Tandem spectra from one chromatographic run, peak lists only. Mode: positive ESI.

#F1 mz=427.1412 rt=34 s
low (0-5%)	207.0806 177.0327 130.0498
mid (5-30%)	427.1429 199.0606 149.0145
high (30-100%)	340.0730 324.0772 136.0619

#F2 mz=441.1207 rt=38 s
low (0-5%)	142.9986
mid (5-30%)	441.1224 432.0091 397.1296 310.0626 169.0494 165.0091 149.0136
high (30-100%)	354.0519 338.0559

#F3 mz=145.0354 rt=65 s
low (0-5%)	118.0650 104.0088 98.0601
mid (5-30%)	121.9661 97.0078 84.9599
high (30-100%)	122.0193

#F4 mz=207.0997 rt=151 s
low (0-5%)	186.0764
mid (5-30%)	184.9693 149.0596
high (30-100%)	207.0991

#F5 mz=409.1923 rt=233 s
low (0-5%)	374.1726
mid (5-30%)	347.1530 329.1428 239.0593 201.0434
high (30-100%)	409.1882 391.1792 373.1686 355.1587

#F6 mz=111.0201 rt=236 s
mid (5-30%)	98.0072 89.0020 88.9524 87.0042 70.9582 70.9421 69.9344
high (30-100%)	97.0096 88.0043

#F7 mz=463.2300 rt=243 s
mid (5-30%)	276.2276 276.1714 235.8216 225.1027 159.1173 126.0226 94.1214 69.0534
high (30-100%)	463.2288

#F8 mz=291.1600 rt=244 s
low (0-5%)	131.0854 81.9587 81.0698 73.9085 55.9485
mid (5-30%)	146.8526
high (30-100%)	291.1565

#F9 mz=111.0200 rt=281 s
low (0-5%)	78.9991
mid (5-30%)	98.0071 89.0020 87.0042 70.9581 70.9421
high (30-100%)	97.0096 88.0043

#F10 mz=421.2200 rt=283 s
high (30-100%)	294.2119 225.1103 212.1535 193.8331 139.8891 95.0484 73.9117 72.9550 69.9916

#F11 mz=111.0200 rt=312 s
low (0-5%)	78.9991 77.9989
mid (5-30%)	98.0072 89.0020 87.0041 70.9581 70.9421
high (30-100%)	97.0096 88.0043

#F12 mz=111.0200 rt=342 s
low (0-5%)	78.9990 70.9581 70.9421
mid (5-30%)	98.0072 89.0020 87.0041
high (30-100%)	97.0095 88.0043

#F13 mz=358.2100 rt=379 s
low (0-5%)	56.9653
mid (5-30%)	358.2063 353.2000 336.1942 318.1815
high (30-100%)	335.1896 317.1785

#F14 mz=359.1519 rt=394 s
mid (5-30%)	203.0213 177.0209 174.9904 140.9846 131.0001 56.9653
high (30-100%)	359.1516 341.1789 189.0059 185.0109

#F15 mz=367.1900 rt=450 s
mid (5-30%)	170.9954 158.9952 131.0002
high (30-100%)	321.1567 303.1458 189.0058 177.0054 174.9897 173.0108 116.9720

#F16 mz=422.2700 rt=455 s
low (0-5%)	184.0450 156.0136 95.0856 83.0857 57.0704
mid (5-30%)	71.0859
high (30-100%)	183.0419 155.0106 98.9843

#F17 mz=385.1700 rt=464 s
mid (5-30%)	215.0215 185.0111 170.9952 143.0003 131.0005
high (30-100%)	385.1677 211.0264 189.0059 174.9903 140.9846

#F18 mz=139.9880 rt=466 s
low (0-5%)	139.9880
mid (5-30%)	98.9614 74.0968 57.9353
high (30-100%)	116.9720

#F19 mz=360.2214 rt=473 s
mid (5-30%)	338.2092 320.1988
high (30-100%)	337.2050 319.1945

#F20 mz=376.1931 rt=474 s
mid (5-30%)	336.1702 334.1641 333.1511 331.1343
high (30-100%)	335.1669

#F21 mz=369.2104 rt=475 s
low (0-5%)	304.8970 145.9252 56.9653
high (30-100%)	369.2101

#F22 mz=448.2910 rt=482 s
mid (5-30%)	268.8014 184.0733 184.0453 134.9819 98.9843
high (30-100%)	183.0420 155.0104

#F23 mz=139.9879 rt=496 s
mid (5-30%)	139.9880 98.9614 74.0967 57.9353
high (30-100%)	116.9720

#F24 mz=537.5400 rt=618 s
mid (5-30%)	537.5381 299.3054 283.9905 283.2827 226.2691
high (30-100%)	282.2780 281.2947

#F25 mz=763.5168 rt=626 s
mid (5-30%)	60.0448
high (30-100%)	101.0710 59.0609

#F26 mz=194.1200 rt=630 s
mid (5-30%)	87.9770 80.0106 58.0655 53.8939
high (30-100%)	194.1167 135.0443

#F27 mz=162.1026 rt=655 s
low (0-5%)	60.8893
high (30-100%)	162.1025

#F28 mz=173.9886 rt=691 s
mid (5-30%)	118.8606 52.0284
high (30-100%)	132.0806

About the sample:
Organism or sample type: Mus musculus
MS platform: Q Exactive
Preparation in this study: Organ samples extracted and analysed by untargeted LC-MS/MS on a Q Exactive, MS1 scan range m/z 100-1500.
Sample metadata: sex: female; material: lung
Data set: ABX 3D Mouse Plates 22-28
Tags: 3DMouse
